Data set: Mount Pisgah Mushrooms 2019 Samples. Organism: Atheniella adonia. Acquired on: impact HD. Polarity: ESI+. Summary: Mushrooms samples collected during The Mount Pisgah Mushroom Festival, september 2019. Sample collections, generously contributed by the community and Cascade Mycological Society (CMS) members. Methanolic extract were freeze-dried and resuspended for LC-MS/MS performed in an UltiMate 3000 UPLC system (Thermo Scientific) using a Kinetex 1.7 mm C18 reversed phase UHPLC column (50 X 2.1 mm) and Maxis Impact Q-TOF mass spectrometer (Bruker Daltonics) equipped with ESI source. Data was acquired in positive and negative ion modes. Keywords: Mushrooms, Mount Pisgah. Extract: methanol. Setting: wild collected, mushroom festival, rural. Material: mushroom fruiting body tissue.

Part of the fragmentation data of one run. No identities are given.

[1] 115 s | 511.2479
221.095,3 223.113,25 224.117,4 265.089,11 267.105,100 268.109,21 269.122,5

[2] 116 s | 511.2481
223.113,21 224.118,3 265.090,9 267.106,100 268.109,14 269.117,5

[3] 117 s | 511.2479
223.113,25 265.091,7 267.106,100 268.109,16 269.119,4

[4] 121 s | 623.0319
289.933,6 331.943,9 351.950,6 393.963,16 413.972,10 415.967,12 455.982,13 457.978,6 475.989,16 477.984,31 540.003,78 541.007,7 558.012,22 623.032,100

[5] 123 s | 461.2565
70.030,2 86.065,2 112.058,3 113.034,3 114.074,2 115.059,7 116.044,5 130.071,2 147.052,2 158.069,27 159.071,3 175.096,18 187.092,3 209.109,2 215.087,3 216.093,2 227.121,2 228.107,6 239.073,2 252.120,4 254.123,2 267.107,3 268.139,2 270.130,8 271.136,2 287.158,7 310.160,2 313.176,5 327.190,4 366.179,2 408.210,2 425.236,2 443.243,12 444.242,2 459.245,2 461.255,100

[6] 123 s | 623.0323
289.930,4 331.942,8 351.951,6 393.962,16 395.960,4 413.969,11 415.967,12 455.984,18 457.977,5 475.989,14 477.984,30 540.003,80 541.007,8 558.015,25 623.032,100

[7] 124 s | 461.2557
70.031,2 86.065,3 112.058,5 113.041,3 115.058,5 116.043,11 129.077,2 130.068,2 158.069,23 159.070,3 169.080,3 175.098,21 176.099,2 179.050,2 187.091,2 209.109,2 215.089,4 228.107,10 233.097,3 252.118,4 254.121,2 267.105,2 268.139,2 270.133,8 271.134,3 287.157,7 288.161,2 296.148,2 310.163,2 313.172,2 327.191,4 408.206,2 425.231,2 443.244,9 444.249,2 461.255,100

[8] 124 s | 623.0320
289.928,5 331.943,9 351.951,5 373.955,4 393.961,13 413.971,10 415.964,9 455.982,13 457.978,5 475.990,17 477.985,30 540.003,79 541.008,11 558.013,25 623.031,100

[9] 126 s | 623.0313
289.933,4 331.943,9 351.952,7 393.962,15 413.968,10 415.963,13 455.980,13 457.978,6 475.990,16 477.984,28 540.003,82 541.007,9 558.015,26 623.033,100

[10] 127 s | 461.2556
70.032,3 112.059,6 113.039,2 114.075,2 115.058,6 116.043,11 130.071,3 141.042,2 157.085,2 158.070,24 159.072,2 169.079,2 175.098,21 176.098,2 187.090,4 205.102,2 209.108,2 215.088,4 227.122,2 228.107,7 233.100,2 239.072,1 252.121,3 254.124,2 267.106,2 268.138,2 270.130,7 287.159,7 310.167,4 313.174,6 327.192,5 328.194,2 425.228,3 443.242,9 444.246,2 461.255,100

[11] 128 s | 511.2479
223.113,24 267.106,100 268.110,12 269.117,4

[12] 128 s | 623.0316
289.934,4 331.944,10 351.951,5 353.947,5 393.963,14 413.972,9 415.966,9 455.983,11 457.979,6 475.992,16 477.985,26 478.982,4 540.004,76 541.006,9 558.016,23 623.032,100

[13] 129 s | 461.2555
70.031,4 86.065,2 112.059,7 114.075,2 115.058,5 116.043,9 130.071,3 158.070,30 159.058,2 159.069,2 169.078,2 173.074,2 175.097,21 176.099,2 187.091,5 205.104,2 215.089,4 233.100,5 239.073,2 253.142,2 254.125,3 267.108,3 267.157,2 268.141,5 270.129,2 296.147,3 310.164,4 313.174,8 314.182,2 327.192,9 348.171,2 408.207,2 425.236,3 443.243,9 444.246,2 461.255,100

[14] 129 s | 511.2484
223.113,26 224.117,4 267.106,100 268.108,12

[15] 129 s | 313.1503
84.048,8 88.009,8 102.063,10 103.025,10 110.045,14 116.031,8 120.055,18 129.076,14 131.024,10 131.059,9 133.062,12 135.056,10 143.056,11 145.039,8 147.022,11 150.996,11 152.046,9 153.036,9 156.059,8 162.999,21 163.052,11 174.071,8 179.051,9 180.052,8 187.090,8 190.017,9 203.059,10 205.002,8 206.099,13 206.990,10 254.099,9 255.097,8 295.136,15 296.144,8 311.134,57 313.150,100

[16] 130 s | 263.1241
70.032,4 72.048,8 79.023,6 81.037,13 83.017,5 93.039,5 99.050,4 103.025,11 107.020,3 111.015,4 116.043,25 117.044,4 119.057,4 120.054,100 121.057,5 145.077,6 163.087,4

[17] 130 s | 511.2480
223.113,25 224.117,3 267.106,100 268.110,13 269.116,4

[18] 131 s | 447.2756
70.031,4 81.037,2 86.063,2 107.019,2 110.042,3 112.059,6 114.075,2 115.060,7 116.043,9 130.024,2 130.071,3 135.055,3 139.052,2 158.070,21 159.071,5 163.053,2 175.098,18 176.097,2 188.051,2 201.104,3 219.118,5 239.076,2 253.139,3 254.124,10 255.129,3 278.141,2 296.147,13 297.151,3 313.174,18 314.177,5 334.192,2 376.215,3 429.264,11 430.270,2 445.258,3 447.275,100

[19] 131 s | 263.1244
70.032,3 72.048,6 79.023,4 81.038,18 83.018,4 91.024,3 93.041,5 99.051,6 103.025,12 116.043,24 117.044,3 120.053,100 121.058,6 131.060,3 145.076,4 163.092,3 166.062,3

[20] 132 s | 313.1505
84.013,11 84.049,9 86.066,17 91.026,19 95.022,12 98.953,12 103.024,12 105.040,8 106.037,8 107.020,13 110.042,22 114.072,10 120.053,14 121.036,9 129.076,8 131.026,15 131.058,9 133.992,9 135.002,12 136.049,10 136.979,14 149.072,8 150.997,20 161.991,13 162.997,11 163.052,9 166.999,9 178.995,17 189.990,8 190.020,8 197.003,11 213.019,10 295.142,22 296.141,8 311.135,84 313.151,100

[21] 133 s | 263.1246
70.031,8 72.048,8 79.021,3 81.037,5 103.025,12 116.043,23 120.053,100 121.057,8

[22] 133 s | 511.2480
130.024,4 136.051,12 145.036,11 177.011,5 179.049,5 199.051,4 223.113,26 224.115,4 267.105,100 268.109,14 269.120,7 281.086,5 295.154,6 297.052,5 315.064,5

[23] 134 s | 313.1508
70.032,7 84.013,7 86.066,14 91.025,6 103.025,12 105.040,7 107.021,6 110.040,8 114.072,6 116.972,6 120.054,6 129.077,13 131.022,13 131.058,6 132.030,6 135.000,7 136.980,9 137.033,6 150.030,6 150.998,20 160.029,6 161.989,7 162.018,6 162.999,15 178.996,7 185.080,6 191.022,6 194.991,7 206.991,11 208.059,6 225.001,9 250.039,7 293.123,7 295.139,15 311.137,56 313.150,100

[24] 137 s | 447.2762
70.032,7 84.049,3 86.065,5 110.043,2 112.059,11 114.077,4 115.059,6 116.043,11 121.037,3 123.054,2 129.077,5 130.071,4 135.055,4 136.037,4 158.070,30 159.059,3 173.108,3 175.098,28 176.100,3 201.080,3 201.107,2 219.122,4 253.139,4 254.123,13 255.127,3 296.149,10 313.175,24 314.181,3 315.133,8 376.218,3 394.226,3 411.252,5 429.266,12 430.276,3 445.262,3 447.276,100

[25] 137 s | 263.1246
70.032,8 84.997,3 103.025,15 116.043,29 120.054,100 121.056,9

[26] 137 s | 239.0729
70.030,3 77.006,4 79.023,5 91.024,8 93.039,12 105.039,4 106.036,8 107.020,4 110.032,14 117.042,5 121.038,9 131.061,6 134.035,25 135.053,4 138.030,100 148.052,20 152.010,3 152.047,17 159.059,3 180.045,7 194.061,23 237.145,7

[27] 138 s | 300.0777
68.963,3 79.021,3 81.002,10 86.065,3 91.023,9 94.982,4 96.981,5 103.026,6 105.005,5 105.042,11 109.000,52 110.042,3 111.016,26 115.027,3 120.984,5 122.999,3 123.018,11 123.054,3 124.979,4 131.022,4 133.039,6 135.001,9 136.998,12 137.035,5 147.002,4 150.043,5 151.015,100 152.019,8 161.037,24 162.999,5 165.015,6 166.994,10 178.040,3 178.063,4 179.049,50 180.053,5

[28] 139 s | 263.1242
70.030,5 103.025,10 116.043,28 120.054,100 121.057,8

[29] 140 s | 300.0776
68.963,5 79.023,4 81.001,13 86.065,3 91.024,6 94.982,5 95.019,4 96.981,5 103.025,6 105.005,6 105.041,10 107.020,4 109.000,51 111.016,22 115.027,3 118.986,4 123.017,12 124.978,4 133.039,7 135.000,7 136.999,8 137.034,6 138.996,3 147.004,4 150.044,4 150.960,5 151.015,100 152.019,6 161.037,22 165.014,8 166.993,7 178.042,4 179.049,43

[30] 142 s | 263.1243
70.031,7 103.025,12 116.043,27 120.054,100 121.057,10

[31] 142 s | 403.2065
72.048,7 84.013,20 84.050,16 86.065,7 112.059,6 129.077,16 130.023,19 136.050,20 157.084,4 167.095,12 168.044,12 175.096,6 201.105,4 239.134,25 240.137,7 241.066,7 242.052,6 256.161,24 260.159,6 274.158,30 275.135,6 275.161,4 292.152,5 293.167,20 307.166,16 320.160,5 323.187,7 329.116,5 330.168,100 330.669,28 338.682,22 339.186,8 348.157,5 391.237,14 401.174,6 401.234,11

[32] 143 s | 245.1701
69.035,11 84.013,25 84.049,7 84.997,4 86.065,100 87.069,4 95.021,3 96.016,3 103.024,4 105.040,6 110.043,3 111.016,3 114.028,30 119.057,4 125.034,5 130.024,45 131.028,4 132.056,3 132.075,5 142.025,20 143.027,5 145.079,4 147.055,4 156.041,5 161.074,5 198.093,17

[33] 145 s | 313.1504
70.032,1 72.047,2 81.002,1 81.039,1 84.049,4 91.024,2 95.018,1 105.043,2 110.044,5 120.053,8 129.076,6 131.025,2 131.062,2 133.035,1 138.030,13 139.045,2 147.020,2 154.072,1 156.053,1 157.079,1 158.066,2 165.041,1 166.029,1 175.096,3 177.000,2 179.047,1 195.014,1 199.093,1 206.008,1 213.026,2 231.040,1 268.084,1 275.079,1 295.137,9 311.136,16 313.150,100

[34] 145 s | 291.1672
79.022,17 81.038,100 82.041,8 91.024,12 93.040,17 97.036,8 99.051,59 105.041,15 107.020,10 110.041,11 111.052,27 117.042,14 120.054,11 121.038,16 129.075,8 131.058,19 132.057,9 133.075,13 135.054,28 139.051,19 146.037,8 149.071,9 156.057,9 157.077,8 159.094,11 163.053,13 168.059,10 170.075,63 175.094,8 180.060,12 188.087,10 201.107,9 216.084,15 219.120,14 226.070,7 237.132,10

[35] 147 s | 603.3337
311.135,22 312.138,3 313.151,100 314.154,17 327.130,4

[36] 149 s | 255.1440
77.007,24 79.022,61 81.039,64 84.049,24 85.032,25 91.023,78 93.040,46 95.019,29 95.054,39 97.035,22 105.041,69 107.021,30 107.056,43 109.036,42 117.043,54 119.058,38 121.038,73 129.043,34 131.059,100 133.075,27 135.054,65 138.031,53 143.061,24 145.042,30 145.077,52 147.056,30 149.036,32 149.073,25 159.094,48 161.072,23 163.052,51 173.108,28 181.065,23 191.122,27 201.109,21 237.131,24

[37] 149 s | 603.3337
311.135,11 313.150,100 314.154,17

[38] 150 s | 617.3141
311.135,11 313.150,60 314.154,10 327.131,100 328.134,17 329.127,4 343.097,5

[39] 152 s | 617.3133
311.135,15 313.150,43 314.154,7 327.131,100 328.134,16 329.133,4 343.096,4

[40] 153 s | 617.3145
311.135,6 313.151,36 314.154,6 327.131,100 328.134,16 329.123,4 343.096,3
